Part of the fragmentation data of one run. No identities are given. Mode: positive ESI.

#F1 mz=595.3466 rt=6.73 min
mz: 595.342; 593.670; 593.337; 592.404; 451.225; 407.202; 291.227; 247.202; 177.109; 144.074; 133.083; 124.078; 121.062; 89.057
RA: 10000; 916; 964; 185; 159; 162; 99; 160; 181; 153; 431; 125; 180; 261

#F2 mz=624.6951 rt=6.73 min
mz: 624.693; 623.026; 622.886; 622.685; 622.384; 622.023; 558.013; 540.002; 477.985; 393.965; 365.130; 133.083
RA: 4197; 2050; 236; 364; 364; 10000; 357; 1060; 406; 231; 295; 201

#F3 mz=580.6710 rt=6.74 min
mz: 580.667; 578.995; 578.860; 578.660; 578.359; 495.250; 451.227; 407.200; 247.202; 177.109; 144.074; 133.083; 121.062; 89.058
RA: 10000; 1057; 451; 1245; 801; 140; 195; 167; 145; 210; 135; 405; 189; 295

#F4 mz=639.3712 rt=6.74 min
mz: 639.372; 637.694; 637.368; 542.297; 365.133; 356.216; 355.209; 343.217; 338.205; 337.201; 320.195; 319.190; 133.084; 121.062
RA: 10000; 264; 386; 284; 264; 305; 261; 1311; 1181; 1344; 772; 856; 263; 260

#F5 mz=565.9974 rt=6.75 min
mz: 565.995; 564.324; 563.989; 563.493; 563.403; 562.491; 562.403; 495.254; 451.228; 247.203; 177.110; 133.084; 121.063; 89.058
RA: 10000; 1213; 1567; 641; 406; 315; 158; 185; 218; 202; 245; 467; 321; 332

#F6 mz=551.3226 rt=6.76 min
mz: 551.319; 549.648; 549.315; 495.253; 451.227; 407.202; 247.204; 177.108; 165.088; 144.075; 133.083; 121.063; 102.066; 89.058
RA: 10000; 1512; 2087; 177; 204; 188; 225; 208; 159; 150; 582; 375; 134; 391

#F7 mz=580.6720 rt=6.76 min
mz: 580.670; 578.999; 578.864; 578.664; 578.362; 495.253; 451.228; 407.202; 247.204; 177.109; 133.084; 121.064; 102.065; 89.057
RA: 10000; 1034; 1071; 1263; 1729; 143; 197; 150; 200; 201; 582; 263; 159; 405

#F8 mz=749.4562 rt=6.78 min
mz: 749.454; 747.448; 746.947; 746.445; 291.232; 247.206; 177.112; 133.085; 124.080; 121.064; 102.067; 89.059
RA: 10000; 70; 133; 154; 106; 123; 138; 272; 58; 70; 54; 166

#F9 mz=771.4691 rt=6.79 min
mz: 771.467; 769.462; 768.962; 768.455; 727.942; 727.442; 291.234; 247.206; 177.112; 133.085; 124.080; 121.064; 102.066; 89.059
RA: 10000; 94; 155; 142; 56; 56; 123; 108; 110; 245; 59; 68; 70; 138

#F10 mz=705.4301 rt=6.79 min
mz: 705.427; 703.420; 702.919; 702.418; 365.138; 291.232; 247.205; 177.111; 165.090; 133.085; 124.079; 121.064; 102.066; 89.058
RA: 10000; 59; 129; 127; 107; 123; 142; 131; 70; 279; 74; 98; 61; 138

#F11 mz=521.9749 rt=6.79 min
mz: 521.973; 520.385; 520.305; 519.967; 519.381; 518.379; 451.234; 407.203; 247.206; 241.217; 233.070; 133.086; 121.064; 89.058
RA: 10000; 1067; 2122; 2399; 6162; 1364; 410; 401; 420; 483; 421; 901; 659; 948

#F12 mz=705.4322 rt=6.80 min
mz: 705.430; 703.423; 702.923; 702.421; 365.139; 291.234; 247.207; 177.113; 133.085; 121.065; 89.059
RA: 10000; 68; 114; 139; 85; 67; 108; 85; 191; 72; 111

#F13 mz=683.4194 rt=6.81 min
mz: 683.417; 681.411; 680.909; 680.409; 640.362; 291.234; 247.207; 177.112; 133.086; 124.080; 121.064; 89.059
RA: 10000; 58; 126; 171; 55; 67; 99; 96; 199; 55; 70; 123

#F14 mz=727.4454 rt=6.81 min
mz: 727.444; 725.442; 724.937; 724.431; 683.417; 291.235; 247.207; 227.201; 177.113; 133.086; 121.065; 102.066; 89.059
RA: 10000; 85; 130; 135; 54; 75; 123; 55; 101; 233; 55; 57; 122

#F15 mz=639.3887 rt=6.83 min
mz: 639.387; 637.380; 636.881; 636.378; 596.331; 343.224; 291.232; 247.205; 177.112; 133.085; 121.064; 89.059
RA: 10000; 62; 142; 213; 60; 65; 67; 97; 73; 207; 85; 120

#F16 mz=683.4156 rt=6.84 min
mz: 683.414; 681.405; 680.909; 680.404; 617.372; 605.421; 366.140; 341.267; 247.206; 227.200; 177.112; 133.085; 121.064; 89.059
RA: 10000; 99; 156; 165; 51; 53; 50; 89; 99; 73; 77; 261; 75; 126

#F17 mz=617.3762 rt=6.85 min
mz: 617.374; 615.369; 614.868; 614.365; 558.023; 540.009; 477.993; 475.996; 393.974; 247.205; 177.112; 133.085; 121.063; 89.060
RA: 10000; 102; 160; 236; 73; 239; 86; 60; 68; 90; 64; 156; 86; 92

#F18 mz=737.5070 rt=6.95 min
mz: 737.507; 735.951; 735.451; 734.949; 734.447; 379.156
RA: 10000; 177; 527; 986; 1176; 53

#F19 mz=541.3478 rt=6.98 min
mz: 541.347; 539.348; 538.845; 538.338; 177.111; 133.084; 102.067; 89.058
RA: 10000; 121; 152; 244; 98; 359; 78; 256

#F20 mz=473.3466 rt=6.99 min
mz: 473.347; 472.300
RA: 10000; 100

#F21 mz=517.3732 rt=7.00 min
mz: 517.373; 133.084
RA: 10000; 59

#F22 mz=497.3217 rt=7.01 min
mz: 497.321; 495.319; 494.815; 494.312; 433.195; 415.184; 177.112; 133.084; 102.065; 89.058
RA: 10000; 167; 257; 371; 62; 85; 105; 293; 51; 275

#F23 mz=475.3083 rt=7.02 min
mz: 475.308; 473.347; 472.299
RA: 3630; 10000; 244

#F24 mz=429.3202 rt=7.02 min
mz: 429.320; 133.085
RA: 10000; 83

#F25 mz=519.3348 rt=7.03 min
mz: 519.334; 517.373; 516.325
RA: 10000; 9922; 268

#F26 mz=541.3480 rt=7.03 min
mz: 541.348; 539.344; 538.838; 538.340; 177.110; 133.085; 89.059
RA: 10000; 129; 196; 244; 58; 149; 166

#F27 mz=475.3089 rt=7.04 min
mz: 475.308; 473.347; 472.801; 472.298; 133.084; 89.058
RA: 10000; 9839; 509; 710; 248; 301

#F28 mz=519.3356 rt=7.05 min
mz: 519.334; 517.374; 516.826; 516.326; 133.086; 89.058
RA: 10000; 3584; 172; 310; 122; 101

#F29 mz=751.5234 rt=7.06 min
mz: 751.523
RA: 10000

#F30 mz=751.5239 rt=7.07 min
mz: 751.524
RA: 10000

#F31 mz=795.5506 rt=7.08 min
mz: 795.551
RA: 10000

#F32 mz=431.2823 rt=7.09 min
mz: 431.281; 429.321; 429.273; 428.775; 428.272; 321.124; 277.094; 251.078; 233.070; 177.111; 133.085; 89.059; 85.100; 73.028
RA: 10000; 5957; 977; 1735; 1750; 236; 380; 228; 422; 246; 1078; 1394; 213; 229

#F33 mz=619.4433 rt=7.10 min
mz: 619.443; 540.009
RA: 10000; 132

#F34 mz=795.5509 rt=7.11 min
mz: 795.551
RA: 10000

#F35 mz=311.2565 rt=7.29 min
mz: 311.256; 149.059; 105.032
RA: 10000; 2646; 1912

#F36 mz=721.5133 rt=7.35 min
mz: 721.513; 719.486
RA: 10000; 93

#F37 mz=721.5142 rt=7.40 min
mz: 721.514; 719.496
RA: 10000; 72

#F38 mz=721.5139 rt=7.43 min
mz: 721.513; 719.493
RA: 10000; 80

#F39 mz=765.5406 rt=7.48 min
mz: 765.540; 763.513; 762.507
RA: 10000; 82; 59

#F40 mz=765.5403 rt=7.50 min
mz: 765.540; 763.529; 762.512; 707.493; 451.268; 337.105
RA: 10000; 144; 80; 67; 174; 90

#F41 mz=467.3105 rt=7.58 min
mz: 467.311; 465.301; 465.230
RA: 10000; 1703; 690

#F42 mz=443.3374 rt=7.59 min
mz: 443.336; 441.283; 441.224; 389.171; 333.109; 325.263; 315.098; 306.281; 161.133; 149.095; 135.117; 121.101; 107.085; 95.084
RA: 10000; 627; 395; 289; 180; 193; 267; 211; 263; 300; 184; 315; 260; 412

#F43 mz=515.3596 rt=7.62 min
mz: 515.360; 513.378; 513.327; 513.284; 512.342; 505.336; 457.348; 444.300; 399.291
RA: 10000; 755; 200; 116; 143; 85; 217; 87; 182

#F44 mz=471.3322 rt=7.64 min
mz: 471.332; 469.324; 455.365; 454.346; 437.345; 413.331; 411.323; 279.229; 261.114; 194.941; 159.028; 145.102; 123.118; 107.086
RA: 10000; 529; 251; 258; 273; 328; 278; 298; 268; 283; 283; 206; 229; 273

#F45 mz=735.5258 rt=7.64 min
mz: 735.527; 733.512; 732.500; 731.915; 689.356; 617.427; 615.426; 337.099
RA: 10000; 348; 149; 52; 77; 63; 74; 56

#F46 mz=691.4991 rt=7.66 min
mz: 691.500; 689.933; 689.490; 688.470; 571.424
RA: 10000; 50; 327; 155; 102

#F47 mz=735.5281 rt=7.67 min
mz: 735.528; 733.511; 732.504; 732.433
RA: 10000; 344; 293; 64

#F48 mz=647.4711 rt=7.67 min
mz: 647.473; 645.461; 645.383; 644.446; 527.399; 338.109; 337.107; 89.059
RA: 10000; 301; 104; 57; 104; 58; 408; 71

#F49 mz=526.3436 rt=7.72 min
mz: 526.343; 524.346; 523.830; 509.324; 376.171; 375.172; 319.117; 133.086; 121.099; 115.959
RA: 10000; 380; 139; 148; 169; 334; 108; 172; 132; 119

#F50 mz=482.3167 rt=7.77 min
mz: 482.316; 480.315; 479.803; 479.317; 479.266; 441.222; 427.344; 375.174; 319.105; 277.098; 263.045; 173.075
RA: 10000; 318; 293; 541; 293; 302; 223; 205; 207; 266; 336; 228

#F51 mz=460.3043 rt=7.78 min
mz: 460.303; 458.358; 458.288; 457.795; 457.352; 457.190; 439.349; 383.314; 187.153; 177.089; 175.147; 145.101; 135.118; 121.103
RA: 10000; 2830; 178; 257; 7471; 178; 176; 307; 168; 178; 162; 224; 242; 244

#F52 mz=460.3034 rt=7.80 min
mz: 460.303; 458.354; 457.352; 457.304; 443.313; 440.365; 439.364; 421.344; 383.314; 175.146; 107.084; 81.070
RA: 4451; 4067; 10000; 882; 285; 397; 519; 414; 265; 312; 404; 410

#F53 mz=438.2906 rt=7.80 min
mz: 438.289; 435.780; 435.276; 376.343; 375.323; 233.069; 158.994; 145.098; 142.939; 139.050
RA: 10000; 853; 1133; 603; 1146; 495; 495; 537; 841; 489

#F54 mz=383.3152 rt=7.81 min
mz: 383.315; 381.332; 365.305; 364.318; 363.331; 145.041; 129.047; 127.031; 111.036; 107.084; 95.005
RA: 10000; 1699; 223; 216; 204; 260; 580; 188; 376; 199; 227

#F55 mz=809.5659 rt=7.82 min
mz: 809.567; 807.556
RA: 10000; 62

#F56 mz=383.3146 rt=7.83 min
mz: 383.313; 381.330; 366.305; 365.301; 364.324; 363.314; 145.042; 129.049; 127.032; 111.033; 98.974
RA: 10000; 1337; 286; 183; 160; 198; 312; 362; 190; 149; 151

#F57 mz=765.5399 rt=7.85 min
mz: 765.539; 763.527
RA: 10000; 71

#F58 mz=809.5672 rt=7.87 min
mz: 809.568; 807.550; 806.578; 805.571; 495.348; 495.253; 438.358; 409.357; 337.107; 215.125; 184.072
RA: 10000; 2468; 2347; 860; 501; 854; 432; 438; 1334; 749; 627

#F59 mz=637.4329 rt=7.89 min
mz: 637.432; 635.465; 635.416; 634.462; 634.347; 633.451; 509.282; 337.108; 325.202; 269.250
RA: 10000; 1523; 978; 5112; 234; 292; 119; 214; 301; 116

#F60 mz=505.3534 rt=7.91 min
mz: 505.354; 503.384; 503.335; 502.383; 502.332; 465.344; 427.342; 378.202; 377.202; 337.170; 225.111
RA: 10000; 476; 508; 1251; 209; 97; 256; 121; 161; 198; 98

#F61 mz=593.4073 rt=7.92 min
mz: 593.408; 591.440; 591.328; 590.438; 589.433; 411.365; 393.354
RA: 10000; 2886; 229; 9971; 420; 714; 266

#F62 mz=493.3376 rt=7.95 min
mz: 493.338; 491.339; 449.307; 440.209; 439.194; 383.137; 275.276
RA: 10000; 2634; 540; 560; 2101; 674; 527

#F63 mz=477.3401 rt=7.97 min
mz: 477.338; 475.332; 441.348; 413.342; 395.336; 365.180; 364.179; 363.175; 308.113; 307.112; 269.231; 252.051; 251.049; 133.089
RA: 10000; 714; 534; 475; 884; 544; 622; 1888; 516; 3547; 502; 608; 3882; 465

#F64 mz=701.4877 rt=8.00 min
mz: 701.487; 699.472; 698.506; 698.437; 697.962; 337.106
RA: 10000; 562; 118; 93; 143; 88

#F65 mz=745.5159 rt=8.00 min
mz: 745.515; 743.527; 743.485; 742.514; 337.101
RA: 10000; 330; 410; 184; 208

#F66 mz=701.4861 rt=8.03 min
mz: 701.487; 699.476; 698.880; 698.471; 529.285; 216.918; 171.100
RA: 10000; 336; 89; 117; 111; 80; 72

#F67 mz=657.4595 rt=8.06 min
mz: 657.459; 655.761; 655.450; 654.442; 654.379; 653.935; 259.170
RA: 10000; 61; 434; 199; 91; 130; 95

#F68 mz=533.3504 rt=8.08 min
mz: 533.350; 531.381; 530.407; 493.332; 362.192; 335.218; 321.243; 133.086; 119.083; 89.057
RA: 10000; 3994; 1989; 1252; 567; 781; 432; 612; 809; 478

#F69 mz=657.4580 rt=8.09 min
mz: 657.459; 655.447; 655.389; 654.929; 654.431; 654.376; 653.942; 323.186; 267.121
RA: 10000; 680; 147; 138; 338; 205; 334; 268; 245

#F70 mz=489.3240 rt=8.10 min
mz: 489.322; 487.365; 487.290; 486.824; 486.390; 445.339; 431.220; 413.210; 409.314; 211.095; 89.060
RA: 10000; 1048; 372; 132; 428; 165; 182; 202; 132; 240; 167

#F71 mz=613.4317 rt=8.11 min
mz: 613.431; 611.414; 611.360; 611.320; 610.911; 610.413; 610.345; 609.918; 531.364; 425.327; 351.141; 125.095
RA: 10000; 544; 196; 172; 82; 227; 426; 111; 108; 94; 133; 90

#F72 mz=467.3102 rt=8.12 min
mz: 467.308; 465.375; 465.322; 464.366; 464.319; 153.123; 133.086
RA: 10000; 246; 406; 203; 421; 186; 193

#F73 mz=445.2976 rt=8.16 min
mz: 445.297; 443.316; 442.360; 442.324; 442.292; 425.336; 179.067; 123.115; 93.067
RA: 10000; 6660; 1989; 2024; 1412; 1082; 917; 977; 965

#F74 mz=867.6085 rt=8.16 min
mz: 867.609; 865.643; 865.583; 864.609; 863.602; 601.310
RA: 10000; 91; 117; 204; 106; 173

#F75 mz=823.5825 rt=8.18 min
mz: 823.582; 821.561; 820.593
RA: 10000; 60; 82

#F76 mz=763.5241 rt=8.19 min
mz: 763.523; 761.542; 761.492; 761.444; 760.982; 760.928; 760.529; 760.453; 706.396; 705.381; 682.412; 437.249
RA: 10000; 1132; 291; 116; 106; 103; 615; 154; 134; 365; 98; 130

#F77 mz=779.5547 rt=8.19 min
mz: 779.555
RA: 10000

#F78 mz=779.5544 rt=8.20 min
mz: 779.555; 777.543
RA: 10000; 69

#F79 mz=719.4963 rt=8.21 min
mz: 719.496; 717.962; 717.512; 716.968; 716.473; 639.385; 393.210; 149.061
RA: 10000; 89; 497; 242; 373; 85; 69; 62

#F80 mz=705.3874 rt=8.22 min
mz: 705.386; 703.492; 703.406; 702.938; 702.482; 586.450; 585.443; 365.137; 337.116; 133.086
RA: 10000; 514; 114; 108; 247; 128; 316; 626; 118; 202

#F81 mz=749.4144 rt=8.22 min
mz: 749.413; 747.524; 747.466; 746.505; 745.516; 629.471; 337.103; 133.085
RA: 10000; 256; 71; 209; 91; 125; 87; 169

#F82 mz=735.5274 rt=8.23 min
mz: 735.527; 733.498
RA: 10000; 65

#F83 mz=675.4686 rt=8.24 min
mz: 675.469; 673.937; 673.485; 672.936; 672.443; 365.136; 337.103
RA: 10000; 64; 344; 218; 290; 356; 242

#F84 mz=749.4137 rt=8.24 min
mz: 749.414; 747.507; 746.520; 692.498; 691.506; 630.473; 629.460; 365.153; 177.115; 89.059
RA: 10000; 455; 356; 520; 999; 299; 279; 255; 205; 226

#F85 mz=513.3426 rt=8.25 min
mz: 513.340; 511.355; 510.435; 510.342; 457.320; 275.112
RA: 10000; 787; 601; 793; 495; 1362

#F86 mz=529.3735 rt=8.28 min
mz: 529.373; 527.389; 526.382; 472.375; 471.371; 362.182; 233.116
RA: 10000; 235; 253; 167; 741; 85; 85

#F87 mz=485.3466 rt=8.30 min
mz: 485.348; 483.366; 483.308; 482.350; 443.311; 427.343; 413.296; 313.273; 231.123; 130.050
RA: 10000; 1316; 1267; 745; 418; 1019; 349; 592; 414; 357

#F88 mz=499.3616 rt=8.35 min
mz: 499.361; 497.361; 496.331
RA: 10000; 1692; 2290

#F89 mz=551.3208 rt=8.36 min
mz: 551.321; 549.308; 519.307; 496.256; 495.255; 478.252; 477.249; 452.273; 451.267; 450.261; 449.252; 421.182; 393.193; 384.208
RA: 10000; 192; 341; 169; 615; 434; 1077; 133; 563; 317; 1159; 135; 152; 116

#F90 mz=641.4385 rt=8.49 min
mz: 641.436; 639.447; 639.327; 638.922; 638.418; 638.375; 325.200; 305.155
RA: 10000; 430; 102; 98; 107; 137; 105; 376

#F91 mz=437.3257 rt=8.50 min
mz: 437.324; 324.282; 311.274; 215.179; 213.159; 173.134; 161.134; 159.118; 146.105; 135.119
RA: 10000; 318; 2107; 606; 404; 490; 270; 407; 253; 256

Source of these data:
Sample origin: Homo sapiens
Instrument: maXis
This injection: material: rectal swab; clinical group: pregnant; method: C18 RP-UHPLC, positive, Bruker maXis Impact; treatment: after probiotic supplement
Data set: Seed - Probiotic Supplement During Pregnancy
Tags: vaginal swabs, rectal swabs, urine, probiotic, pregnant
